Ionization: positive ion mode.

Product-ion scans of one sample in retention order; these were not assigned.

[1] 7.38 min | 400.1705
84.081 | 29.7
85.085 | 28.0
86.063 | 30.5
130.053 | 39.0
135.052 | 75.4
154.058 | 48.3
154.067 | 47.5
185.133 | 33.9
198.989 | 28.0
201.071 | 55.1
203.082 | 29.7
236.071 | 28.0
238.904 | 32.2
242.040 | 32.2
242.991 | 38.1
246.060 | 33.9
249.112 | 28.8
253.095 | 28.0
253.985 | 30.5
257.095 | 28.0
264.099 | 58.5
266.116 | 100.0
294.698 | 27.1
300.112 | 32.2
325.705 | 27.1
329.081 | 28.8
347.922 | 39.8
365.116 | 28.0

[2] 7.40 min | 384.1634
92.050 | 17.7
93.051 | 13.0
93.061 | 13.2
121.079 | 10.1
144.044 | 9.9
147.076 | 28.6
154.091 | 15.6
165.072 | 29.6
167.073 | 29.9
168.054 | 10.1
182.094 | 16.4
183.076 | 10.7
183.094 | 14.6
193.076 | 16.4
193.095 | 16.4
197.059 | 10.7
210.090 | 33.0
210.108 | 21.0
216.085 | 15.3
238.090 | 100.0
238.106 | 31.4
238.120 | 15.3
239.089 | 77.7
248.101 | 20.8
293.119 | 10.1
321.175 | 10.1
331.064 | 9.9
382.202 | 21.8

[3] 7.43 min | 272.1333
115.056 | 11.6
123.079 | 10.2
129.074 | 10.6
137.001 | 20.1
145.078 | 13.5
151.087 | 14.5
153.068 | 10.2
159.078 | 11.2
165.069 | 23.1
174.991 | 10.2
178.079 | 14.9
179.082 | 35.0
183.091 | 10.2
190.087 | 15.5
190.999 | 23.8
193.099 | 57.8
193.124 | 30.7
195.089 | 14.9
211.106 | 15.8
213.926 | 13.2
219.016 | 11.9
226.125 | 100.0
226.157 | 10.9
227.126 | 17.8
235.124 | 10.9
238.073 | 15.8
253.046 | 12.5
255.180 | 15.8

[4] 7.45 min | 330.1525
96.053 | 7.4
108.046 | 13.6
110.023 | 6.1
121.038 | 7.5
121.062 | 4.4
123.056 | 10.3
126.054 | 7.2
134.063 | 4.8
135.056 | 11.9
136.059 | 5.1
136.073 | 4.5
149.071 | 24.2
160.103 | 4.7
169.083 | 7.4
226.098 | 37.8
226.123 | 7.4
227.111 | 4.5
232.103 | 4.7
244.107 | 15.1
244.111 | 15.6
261.062 | 4.5
280.708 | 4.9
311.108 | 5.3
311.204 | 7.5
313.032 | 18.4
314.026 | 5.1
314.123 | 5.6
330.149 | 100.0

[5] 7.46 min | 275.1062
104.964 | 19.6
129.073 | 20.3
132.069 | 18.4
132.966 | 19.6
133.976 | 20.9
138.012 | 19.6
144.139 | 19.6
145.045 | 19.0
154.067 | 20.9
156.082 | 32.9
159.084 | 24.0
159.093 | 26.6
160.008 | 20.3
169.115 | 19.0
174.989 | 34.8
176.818 | 19.6
176.983 | 100.0
192.062 | 20.3
194.993 | 65.8
197.097 | 19.0
202.091 | 60.1
205.028 | 19.6
210.099 | 20.9
212.953 | 20.3
227.104 | 20.3
236.035 | 35.4
238.055 | 27.2
275.106 | 34.8

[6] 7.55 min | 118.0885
71.074 | 2.0
105.038 | 5.2
114.045 | 11.1
118.089 | 100.0

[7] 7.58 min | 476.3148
118.065 | 7.4
129.062 | 8.8
133.085 | 47.3
133.106 | 8.6
157.084 | 8.1
169.058 | 7.4
177.115 | 54.3
179.118 | 15.5
191.166 | 8.6
218.083 | 7.9
221.136 | 12.3
221.153 | 12.3
268.949 | 7.4
277.017 | 7.4
283.182 | 10.0
286.968 | 7.4
313.273 | 15.5
327.200 | 8.4
350.190 | 8.8
371.220 | 10.0
386.718 | 9.5
397.241 | 10.2
412.376 | 8.1
449.007 | 7.9
458.987 | 7.7
459.284 | 100.0
460.281 | 34.1
464.244 | 8.4

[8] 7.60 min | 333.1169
154.082 | 11.5
155.072 | 13.8
157.080 | 7.7
160.061 | 7.4
167.074 | 23.0
168.080 | 100.0
168.092 | 20.8
169.082 | 14.0
184.079 | 13.3
196.075 | 18.3
199.087 | 19.0
200.074 | 14.4
200.133 | 9.3
201.139 | 8.3
214.087 | 30.7
216.109 | 10.6
217.096 | 57.3
224.071 | 8.3
226.092 | 13.1
227.070 | 7.9
228.924 | 8.1
242.081 | 23.9
252.168 | 7.9
260.092 | 96.4
260.123 | 12.2
261.096 | 14.0
270.868 | 8.3
316.083 | 12.4

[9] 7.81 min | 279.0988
90.951 | 9.9
91.055 | 8.6
103.057 | 18.7
129.076 | 9.0
136.951 | 10.1
148.987 | 9.0
149.024 | 100.0
150.028 | 9.5
153.956 | 13.9
153.966 | 10.1
167.031 | 10.5
171.028 | 6.6
174.056 | 7.3
176.990 | 25.5
179.003 | 11.9
180.022 | 7.2
194.995 | 19.3
197.008 | 21.1
200.074 | 9.2
200.085 | 10.1
201.045 | 10.1
203.002 | 11.2
205.011 | 6.8
219.058 | 43.8
219.109 | 6.8
220.060 | 9.2
221.010 | 11.7
238.221 | 7.7

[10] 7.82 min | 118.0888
70.035 | 1.7
85.947 | 3.7
88.931 | 10.7
90.927 | 3.2
101.097 | 9.5
118.086 | 100.0

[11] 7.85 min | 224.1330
81.033 | 5.6
91.054 | 61.3
92.056 | 4.9
93.069 | 53.5
94.072 | 5.6
95.065 | 5.8
103.055 | 10.9
103.076 | 6.0
108.068 | 6.6
118.045 | 9.9
120.060 | 10.1
121.064 | 28.0
121.077 | 5.1
121.097 | 8.4
131.051 | 5.6
149.023 | 10.7
165.055 | 100.0
165.072 | 21.8
167.061 | 6.8
168.930 | 5.1
168.972 | 6.2
179.126 | 6.2
183.937 | 5.1
195.095 | 5.1
204.991 | 6.0
206.137 | 5.4
210.103 | 5.1
224.132 | 81.2

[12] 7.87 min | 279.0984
123.003 | 8.6
132.991 | 8.8
133.042 | 9.3
141.069 | 12.3
148.990 | 14.9
149.022 | 100.0
149.038 | 23.8
150.027 | 29.7
153.956 | 23.0
154.965 | 18.9
159.005 | 9.1
167.035 | 27.7
172.109 | 8.8
176.985 | 60.3
176.997 | 28.4
178.992 | 14.5
183.029 | 10.5
183.040 | 25.7
194.998 | 21.1
196.951 | 14.7
203.002 | 17.6
205.009 | 8.8
219.055 | 48.0
219.072 | 10.1
233.021 | 9.3
236.040 | 12.0
236.139 | 9.1
262.119 | 12.5

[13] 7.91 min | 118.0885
102.056 | 9.3
105.855 | 4.8
107.948 | 8.2
118.087 | 97.4
118.091 | 100.0

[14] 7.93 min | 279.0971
123.069 | 10.3
135.954 | 15.3
136.952 | 19.5
141.012 | 9.5
147.036 | 9.2
148.988 | 11.3
149.025 | 100.0
150.025 | 24.8
153.956 | 41.4
153.971 | 11.9
154.079 | 13.5
162.971 | 14.5
163.114 | 10.0
163.975 | 10.8
167.035 | 14.0
170.030 | 13.5
171.036 | 13.5
172.005 | 16.4
176.986 | 36.1
178.996 | 14.5
200.029 | 15.6
201.045 | 11.1
205.010 | 36.1
205.025 | 12.4
206.082 | 9.5
219.057 | 30.1
219.072 | 11.6
236.038 | 11.6

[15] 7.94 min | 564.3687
89.061 | 16.3
118.084 | 11.8
122.069 | 11.1
133.087 | 31.8
170.060 | 10.7
177.120 | 21.5
212.094 | 10.7
221.137 | 13.1
233.009 | 10.7
258.932 | 11.8
265.164 | 12.1
270.042 | 10.7
284.915 | 10.7
308.895 | 11.1
312.879 | 11.4
313.898 | 11.1
321.876 | 11.1
345.189 | 10.7
348.913 | 10.7
364.137 | 10.7
390.112 | 10.7
413.190 | 13.1
426.916 | 11.8
519.250 | 17.0
539.580 | 12.1
547.226 | 15.2
547.331 | 100.0
548.334 | 23.2

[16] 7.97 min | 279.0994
105.072 | 9.5
121.028 | 15.4
132.997 | 11.9
135.943 | 7.4
144.971 | 5.9
146.011 | 6.5
148.989 | 14.9
149.024 | 100.0
149.047 | 9.1
150.031 | 10.6
153.954 | 24.2
162.969 | 12.1
167.034 | 7.1
173.048 | 16.5
173.063 | 10.4
176.986 | 62.4
178.098 | 7.1
183.042 | 7.6
188.923 | 6.3
194.992 | 17.8
197.007 | 13.8
201.047 | 9.7
202.996 | 11.0
203.001 | 12.3
203.994 | 10.6
213.756 | 8.5
219.057 | 46.5
220.054 | 10.6

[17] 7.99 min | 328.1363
74.934 | 7.9
87.044 | 7.9
88.047 | 8.4
96.043 | 17.1
96.057 | 7.6
108.044 | 20.9
109.956 | 9.8
121.020 | 11.7
126.057 | 7.9
132.052 | 7.9
135.052 | 13.9
135.058 | 14.4
149.070 | 81.2
152.022 | 8.2
154.088 | 7.6
166.980 | 8.4
180.067 | 14.7
195.135 | 9.2
204.076 | 7.9
242.094 | 100.0
243.098 | 23.6
248.998 | 12.5
267.099 | 8.2
268.106 | 8.4
304.873 | 8.7
310.191 | 9.2
326.161 | 18.2
326.175 | 15.8

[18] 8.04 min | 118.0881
71.363 | 1.9
72.414 | 3.5
104.330 | 2.6
105.039 | 11.6
107.520 | 12.9
107.803 | 7.7
118.087 | 100.0

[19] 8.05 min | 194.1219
80.050 | 7.2
89.038 | 9.9
89.047 | 9.0
96.051 | 9.3
97.033 | 8.4
105.063 | 7.2
105.075 | 17.6
106.039 | 7.2
106.079 | 7.2
107.049 | 42.4
108.051 | 9.3
108.059 | 9.6
125.004 | 14.6
126.047 | 10.2
126.935 | 8.7
133.066 | 27.8
134.011 | 13.1
135.046 | 100.0
135.065 | 17.0
136.054 | 8.7
136.975 | 8.1
138.064 | 7.5
143.952 | 7.2
154.010 | 8.7
164.982 | 9.3
167.973 | 7.8
176.130 | 8.1
192.135 | 23.0

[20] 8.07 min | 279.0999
95.060 | 9.3
101.018 | 9.6
121.040 | 14.8
129.069 | 19.1
135.945 | 21.8
136.957 | 12.8
148.991 | 28.7
149.025 | 100.0
149.040 | 15.6
149.049 | 14.8
150.034 | 23.8
153.953 | 24.3
154.964 | 12.8
161.069 | 9.3
162.985 | 10.7
163.969 | 9.8
167.035 | 12.0
171.038 | 13.4
173.053 | 13.7
173.068 | 9.6
176.985 | 31.2
194.999 | 21.0
196.003 | 13.7
201.047 | 21.6
219.061 | 55.4
219.088 | 10.1
220.058 | 13.7
237.044 | 11.5

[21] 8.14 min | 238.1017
92.049 | 17.4
93.064 | 25.0
119.064 | 19.6
121.053 | 20.7
125.003 | 28.3
138.107 | 17.4
139.054 | 26.6
140.975 | 17.4
149.025 | 17.9
149.981 | 17.9
152.992 | 17.9
154.063 | 27.7
167.076 | 27.7
168.082 | 17.9
171.020 | 17.4
176.985 | 18.5
181.074 | 22.8
181.118 | 20.7
182.095 | 38.0
183.087 | 17.4
192.066 | 17.9
197.979 | 18.5
208.089 | 25.0
210.105 | 34.2
211.086 | 28.8
211.115 | 24.5
231.954 | 17.4
238.104 | 100.0

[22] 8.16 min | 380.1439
92.049 | 27.3
94.068 | 6.9
116.068 | 6.7
120.045 | 19.2
121.055 | 10.0
146.059 | 6.7
147.071 | 6.7
167.072 | 36.0
168.081 | 9.7
183.094 | 13.0
193.079 | 9.5
194.094 | 10.1
195.093 | 14.3
196.077 | 7.0
197.084 | 6.5
210.104 | 13.6
211.088 | 7.4
223.083 | 20.2
223.112 | 7.6
238.097 | 100.0
238.117 | 15.4
239.103 | 24.5
246.112 | 6.9
254.119 | 32.0
254.134 | 7.7
255.077 | 68.2
255.102 | 7.6
256.076 | 25.1

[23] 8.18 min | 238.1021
103.058 | 33.6
107.946 | 28.3
117.046 | 27.4
119.037 | 26.6
119.079 | 33.6
129.979 | 34.5
130.066 | 46.9
132.959 | 27.4
135.945 | 36.3
136.116 | 27.4
153.953 | 40.7
155.057 | 60.2
166.067 | 31.0
166.083 | 31.9
169.103 | 28.3
176.985 | 28.3
177.984 | 69.0
179.068 | 47.8
181.075 | 65.5
182.086 | 27.4
183.092 | 100.0
191.140 | 27.4
192.073 | 54.0
208.086 | 46.9
209.099 | 52.2
210.103 | 68.1
211.085 | 44.2
211.111 | 54.9

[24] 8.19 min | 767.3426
120.067 | 9.7
130.059 | 5.8
188.128 | 5.7
193.069 | 5.8
199.099 | 6.2
238.099 | 87.2
238.130 | 10.2
239.102 | 30.8
255.122 | 6.7
262.913 | 5.8
277.137 | 5.7
345.184 | 6.2
382.184 | 9.5
384.167 | 100.0
384.230 | 8.3
385.165 | 19.0
385.202 | 10.7
385.213 | 9.3
385.219 | 6.3
426.120 | 6.2
469.276 | 5.7
500.940 | 6.3
502.178 | 6.0
554.607 | 6.5
637.996 | 5.8
642.307 | 5.7
678.398 | 7.7
758.864 | 6.8

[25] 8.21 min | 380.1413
89.039 | 22.9
120.041 | 28.0
122.054 | 22.9
124.961 | 23.6
129.057 | 26.8
154.085 | 22.3
159.080 | 26.1
161.077 | 21.0
193.074 | 24.2
196.093 | 23.6
197.125 | 35.7
209.004 | 21.7
213.098 | 20.4
231.078 | 22.9
236.224 | 27.4
238.075 | 23.6
238.099 | 33.8
255.073 | 100.0
255.946 | 21.7
257.091 | 31.8
258.712 | 22.3
265.156 | 31.8
268.998 | 24.8
269.125 | 21.0
297.147 | 22.3
306.117 | 22.9
329.690 | 23.6
362.179 | 21.0

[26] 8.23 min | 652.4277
118.093 | 34.4
133.091 | 17.5
135.057 | 23.8
140.064 | 20.6
177.121 | 40.6
195.073 | 20.0
225.125 | 19.4
244.135 | 18.1
250.126 | 33.1
256.869 | 18.1
266.169 | 18.8
299.013 | 18.1
328.068 | 18.8
344.092 | 20.0
350.029 | 25.0
408.954 | 19.4
411.158 | 21.2
477.080 | 19.4
544.887 | 23.8
564.133 | 20.0
569.070 | 21.2
585.233 | 18.1
598.843 | 18.1
627.047 | 20.6
635.381 | 100.0
635.405 | 68.1
636.375 | 35.6
650.804 | 21.2

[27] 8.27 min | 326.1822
93.069 | 16.8
97.063 | 21.8
105.034 | 100.0
116.071 | 16.8
135.042 | 31.3
149.021 | 22.9
150.092 | 17.3
154.069 | 20.7
172.945 | 22.4
175.092 | 17.3
178.000 | 20.1
178.083 | 26.8
179.089 | 17.9
180.082 | 17.3
193.103 | 26.8
197.129 | 18.4
207.076 | 16.8
217.957 | 16.8
221.096 | 35.2
237.111 | 17.3
237.996 | 16.2
249.092 | 27.9
267.100 | 35.7
267.117 | 34.1
274.001 | 16.8
276.862 | 17.3
279.021 | 17.9
285.039 | 20.7

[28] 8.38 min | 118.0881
99.947 | 6.5
105.039 | 10.6
118.087 | 100.0

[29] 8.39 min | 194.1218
90.037 | 7.6
90.046 | 4.6
96.052 | 6.5
105.071 | 4.4
107.051 | 15.8
109.958 | 5.9
110.072 | 6.3
119.064 | 6.3
131.051 | 6.9
133.063 | 9.5
133.074 | 6.1
135.007 | 4.2
135.044 | 100.0
136.049 | 13.0
136.077 | 6.7
138.067 | 19.3
141.999 | 5.5
144.984 | 7.4
151.129 | 4.6
152.998 | 4.4
154.977 | 4.6
164.965 | 7.4
165.069 | 4.2
167.971 | 5.7
185.108 | 4.8
192.143 | 4.6

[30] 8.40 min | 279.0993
90.946 | 17.6
136.952 | 16.4
136.959 | 12.1
148.988 | 11.6
149.024 | 100.0
150.101 | 11.8
153.963 | 13.5
154.079 | 14.0
159.981 | 8.0
162.971 | 14.7
167.035 | 14.5
173.052 | 21.5
176.983 | 28.3
178.970 | 11.1
179.001 | 14.7
183.038 | 16.2
194.134 | 9.4
196.011 | 8.5
197.014 | 25.4
198.909 | 10.4
201.047 | 19.8
205.018 | 22.2
215.114 | 8.2
216.168 | 8.7
219.028 | 13.8
219.056 | 54.8
238.048 | 8.2
249.873 | 8.2

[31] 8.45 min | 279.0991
84.960 | 13.0
95.005 | 9.9
95.087 | 9.9
119.984 | 12.1
121.036 | 16.1
149.025 | 100.0
150.028 | 16.7
153.957 | 24.8
153.971 | 11.8
158.976 | 9.9
167.035 | 14.2
176.967 | 13.6
176.984 | 54.8
179.001 | 29.7
186.933 | 9.9
197.010 | 18.9
217.997 | 10.8
219.057 | 28.5
219.140 | 10.5
220.056 | 27.5
221.004 | 14.9
223.023 | 16.1
227.171 | 10.2
231.087 | 9.9
232.105 | 14.5
238.031 | 14.5
245.137 | 33.7
263.034 | 10.2

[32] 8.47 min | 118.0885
71.917 | 8.2
86.984 | 3.0
96.036 | 19.3
100.981 | 4.3
103.059 | 7.6
118.090 | 100.0

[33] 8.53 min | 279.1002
95.004 | 11.8
118.944 | 11.2
120.081 | 12.5
131.976 | 9.2
133.019 | 10.0
141.011 | 10.2
148.996 | 8.0
149.024 | 100.0
149.071 | 8.6
150.026 | 15.7
153.955 | 30.6
173.056 | 17.1
176.984 | 74.9
181.051 | 9.6
183.028 | 15.5
194.995 | 33.1
195.018 | 8.0
202.018 | 8.2
203.001 | 21.0
205.016 | 10.0
219.058 | 48.4
219.101 | 20.6
219.112 | 15.1
220.059 | 14.5
220.118 | 22.0
236.032 | 10.4
238.048 | 11.6
239.956 | 8.2

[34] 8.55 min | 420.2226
87.097 | 19.9
106.067 | 75.3
150.030 | 19.9
158.068 | 18.3
159.088 | 40.9
160.076 | 39.3
163.078 | 35.5
164.084 | 29.0
177.095 | 31.7
192.083 | 18.3
197.069 | 19.9
200.141 | 45.7
210.124 | 40.9
211.143 | 18.8
213.888 | 18.3
224.897 | 32.8
225.109 | 21.5
228.154 | 24.7
232.997 | 20.4
256.125 | 22.0
256.141 | 24.7
265.184 | 19.4
273.160 | 54.8
274.144 | 100.0
317.941 | 19.4
337.910 | 21.0
402.204 | 38.7
403.092 | 23.1

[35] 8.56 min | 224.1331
74.961 | 8.7
84.960 | 6.5
91.054 | 62.1
92.064 | 13.1
93.068 | 77.4
94.074 | 10.9
95.050 | 7.4
103.055 | 9.8
111.965 | 8.2
111.985 | 6.3
119.052 | 8.7
120.077 | 8.7
121.065 | 75.0
122.061 | 17.4
131.949 | 7.9
136.050 | 7.4
148.120 | 7.4
148.970 | 8.5
149.030 | 7.6
155.021 | 6.5
164.935 | 7.4
165.056 | 100.0
166.058 | 15.0
167.065 | 7.9
178.941 | 16.6
180.079 | 14.4
199.985 | 6.5
206.126 | 8.2

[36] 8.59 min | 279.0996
95.003 | 13.9
116.960 | 8.6
128.057 | 11.6
128.066 | 10.0
135.119 | 8.0
136.955 | 22.5
141.052 | 7.3
148.989 | 10.7
149.025 | 100.0
153.953 | 24.5
153.962 | 13.2
154.080 | 14.8
154.966 | 9.1
167.969 | 8.2
176.984 | 46.1
178.983 | 8.6
182.973 | 8.0
194.994 | 10.9
201.042 | 13.4
203.004 | 9.8
204.005 | 15.9
219.036 | 12.7
219.056 | 66.4
219.097 | 8.2
220.062 | 12.5
223.036 | 9.8
228.982 | 7.5
238.995 | 12.0

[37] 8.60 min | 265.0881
91.961 | 14.2
92.047 | 66.7
94.066 | 31.1
108.041 | 15.1
120.044 | 47.9
120.098 | 13.2
121.075 | 15.5
124.058 | 13.7
130.066 | 26.0
134.059 | 12.8
138.055 | 16.4
149.959 | 15.1
161.075 | 13.2
178.000 | 14.2
181.954 | 16.4
190.077 | 15.1
191.003 | 13.7
192.075 | 13.7
201.076 | 13.2
202.008 | 12.8
203.086 | 13.2
208.100 | 13.2
215.008 | 13.2
218.993 | 12.8
219.075 | 100.0
235.063 | 16.9
241.904 | 15.1
247.072 | 42.5

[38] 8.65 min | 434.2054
110.060 | 26.3
127.110 | 25.9
131.052 | 21.4
151.038 | 17.0
159.084 | 80.4
159.104 | 39.7
162.027 | 22.3
164.982 | 14.7
179.046 | 62.1
179.055 | 61.2
184.066 | 15.6
186.076 | 16.1
202.126 | 100.0
222.879 | 15.2
287.143 | 71.9
288.131 | 20.1
288.144 | 30.8
288.184 | 25.9
292.175 | 15.2
305.158 | 64.7
309.051 | 18.3
327.050 | 20.1
341.151 | 14.7
359.165 | 89.7
359.192 | 28.6
386.854 | 14.7
392.917 | 15.2
434.208 | 18.3

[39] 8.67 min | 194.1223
79.052 | 7.3
87.016 | 3.2
89.041 | 6.8
89.939 | 5.2
90.048 | 5.0
90.904 | 5.5
91.060 | 12.0
92.900 | 4.5
105.068 | 16.8
105.078 | 7.3
106.074 | 5.2
107.049 | 49.8
118.035 | 5.9
119.047 | 7.0
124.997 | 5.7
133.067 | 5.9
133.169 | 3.4
134.068 | 7.3
135.045 | 100.0
135.073 | 8.0
135.127 | 3.6
138.060 | 10.5
143.011 | 4.8
153.995 | 5.7
156.852 | 6.1
180.976 | 5.7
194.125 | 6.4

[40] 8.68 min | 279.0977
92.055 | 5.5
98.959 | 4.6
105.035 | 7.1
121.036 | 5.0
149.024 | 60.7
150.029 | 8.3
153.958 | 19.8
154.079 | 7.9
154.963 | 14.7
167.041 | 6.5
168.990 | 4.5
170.006 | 7.8
176.985 | 18.7
177.015 | 4.8
179.002 | 16.8
183.034 | 6.8
201.051 | 5.0
203.001 | 11.6
215.017 | 6.0
215.029 | 7.1
219.062 | 20.9
236.028 | 6.1
238.008 | 6.5
238.050 | 5.7
250.130 | 4.6
257.006 | 5.0
259.015 | 6.3
279.094 | 100.0

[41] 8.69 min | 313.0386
99.066 | 25.8
133.104 | 21.9
141.072 | 21.9
148.984 | 25.0
166.998 | 22.7
168.133 | 25.0
171.066 | 27.3
176.080 | 23.4
184.004 | 22.7
186.941 | 21.9
187.090 | 39.8
195.044 | 53.9
198.080 | 28.9
204.947 | 28.1
221.094 | 25.8
228.035 | 23.4
229.033 | 71.9
229.985 | 33.6
240.008 | 25.8
252.231 | 26.6
253.012 | 35.2
254.021 | 21.9
266.979 | 32.0
276.169 | 25.0
289.997 | 23.4
295.016 | 28.9
296.946 | 22.7
313.036 | 100.0

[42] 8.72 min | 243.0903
79.058 | 24.0
84.962 | 18.5
107.949 | 18.5
116.051 | 24.0
129.987 | 17.1
130.069 | 41.8
134.995 | 33.6
136.964 | 19.9
141.010 | 19.2
145.074 | 18.5
158.976 | 18.5
159.009 | 19.9
159.971 | 47.3
168.070 | 19.9
169.998 | 21.2
172.088 | 31.5
177.958 | 42.5
179.023 | 21.2
182.007 | 17.1
183.085 | 19.9
190.098 | 20.5
190.967 | 17.1
204.050 | 22.6
210.114 | 18.5
217.077 | 25.3
220.905 | 18.5
241.079 | 17.8
243.093 | 100.0

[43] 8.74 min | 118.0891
77.952 | 2.0
90.046 | 6.9
111.988 | 7.7
113.966 | 23.3
118.086 | 100.0

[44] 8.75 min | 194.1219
78.041 | 3.7
105.070 | 13.9
106.088 | 5.1
107.049 | 31.2
123.040 | 5.7
127.934 | 5.9
133.066 | 30.3
134.988 | 4.3
135.044 | 100.0
136.070 | 4.5
140.952 | 4.9
149.062 | 5.5
166.984 | 4.7
171.960 | 4.9
192.166 | 6.6

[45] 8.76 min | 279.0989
91.057 | 14.3
114.992 | 12.7
116.964 | 12.7
121.029 | 29.3
132.993 | 38.5
136.956 | 51.2
148.996 | 24.6
149.023 | 100.0
149.041 | 13.5
151.006 | 13.9
153.071 | 21.8
153.956 | 31.7
153.985 | 15.9
154.076 | 44.4
154.968 | 19.4
160.978 | 23.0
167.034 | 22.6
173.051 | 21.8
173.062 | 15.9
176.984 | 96.4
177.976 | 33.7
179.002 | 54.7
183.030 | 19.8
197.127 | 25.4
203.005 | 23.4
219.060 | 92.1
238.047 | 27.4
239.041 | 13.1

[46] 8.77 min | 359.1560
91.054 | 14.6
93.060 | 11.7
108.045 | 11.4
124.041 | 12.8
135.056 | 30.0
137.077 | 11.4
145.041 | 12.8
149.075 | 46.5
149.959 | 11.4
173.104 | 12.5
177.062 | 15.0
183.977 | 11.4
199.099 | 11.4
202.106 | 22.3
205.932 | 12.8
245.921 | 11.7
246.093 | 19.4
252.883 | 11.4
276.115 | 13.9
277.971 | 12.8
278.042 | 23.4
314.139 | 14.3
330.173 | 14.6
332.274 | 12.1
336.976 | 13.5
347.882 | 12.5
357.133 | 16.5
359.151 | 100.0

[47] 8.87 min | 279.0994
121.030 | 18.4
130.073 | 9.8
132.992 | 13.8
136.953 | 24.4
149.024 | 75.9
149.043 | 15.8
150.022 | 16.1
152.022 | 10.1
158.975 | 14.7
173.053 | 12.4
174.058 | 9.8
176.986 | 100.0
177.978 | 16.4
190.010 | 10.1
190.993 | 16.7
191.068 | 10.3
193.045 | 11.2
194.993 | 29.0
196.013 | 10.3
215.024 | 10.3
219.036 | 15.8
219.060 | 48.9
219.079 | 33.4
220.060 | 16.4
236.049 | 17.0
248.974 | 9.8
253.896 | 14.1
254.148 | 10.3

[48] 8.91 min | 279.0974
91.053 | 8.4
106.981 | 8.4
118.984 | 7.0
128.067 | 8.4
131.973 | 13.1
132.990 | 10.4
136.953 | 9.8
136.964 | 8.2
141.008 | 13.5
148.988 | 11.8
149.025 | 100.0
150.971 | 12.1
152.973 | 14.3
153.959 | 22.1
168.036 | 7.0
171.033 | 15.9
173.056 | 11.6
176.989 | 25.9
179.000 | 16.1
194.994 | 21.3
196.002 | 8.4
197.009 | 9.0
201.048 | 23.3
203.997 | 9.0
219.058 | 52.2
220.027 | 7.8
220.059 | 9.2
256.224 | 7.2

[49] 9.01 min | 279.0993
90.949 | 15.0
121.024 | 27.1
123.078 | 11.1
136.950 | 16.6
141.064 | 10.2
149.023 | 100.0
153.956 | 37.1
154.085 | 9.4
155.968 | 8.9
163.120 | 16.1
176.985 | 26.3
177.054 | 9.4
177.985 | 25.5
179.001 | 18.3
179.999 | 11.1
194.994 | 8.9
196.009 | 10.0
201.042 | 17.5
205.016 | 18.0
209.006 | 10.0
209.081 | 8.9
211.016 | 11.4
211.107 | 9.7
214.910 | 8.9
219.060 | 18.3
238.053 | 21.6
259.057 | 15.5
263.146 | 8.9

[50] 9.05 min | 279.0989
92.056 | 4.5
136.078 | 4.5
149.023 | 100.0
150.961 | 5.3
153.958 | 13.2
154.962 | 6.7
165.994 | 11.2
167.037 | 13.7
169.074 | 7.1
173.049 | 5.4
176.986 | 39.9
178.999 | 5.3
180.978 | 7.2
183.040 | 9.0
191.070 | 4.9
202.100 | 13.3
203.002 | 15.0
219.056 | 18.8
219.067 | 12.2
219.078 | 6.3
220.059 | 12.5
221.019 | 5.9
222.005 | 4.6
234.045 | 4.8
235.991 | 5.0
252.049 | 4.9
255.919 | 7.6
279.095 | 64.4

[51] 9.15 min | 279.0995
105.028 | 12.7
109.105 | 7.8
115.034 | 13.4
121.025 | 16.1
122.062 | 7.6
146.977 | 9.8
149.023 | 100.0
153.959 | 9.4
167.043 | 12.3
176.984 | 49.1
177.971 | 12.7
177.983 | 12.5
177.996 | 9.1
184.091 | 10.7
191.007 | 7.6
192.994 | 10.3
194.995 | 19.2
196.002 | 8.3
197.016 | 11.2
200.005 | 17.2
202.082 | 7.6
202.100 | 10.5
202.119 | 8.3
213.102 | 8.3
219.058 | 71.4
219.087 | 20.3
220.966 | 7.6
221.046 | 8.5
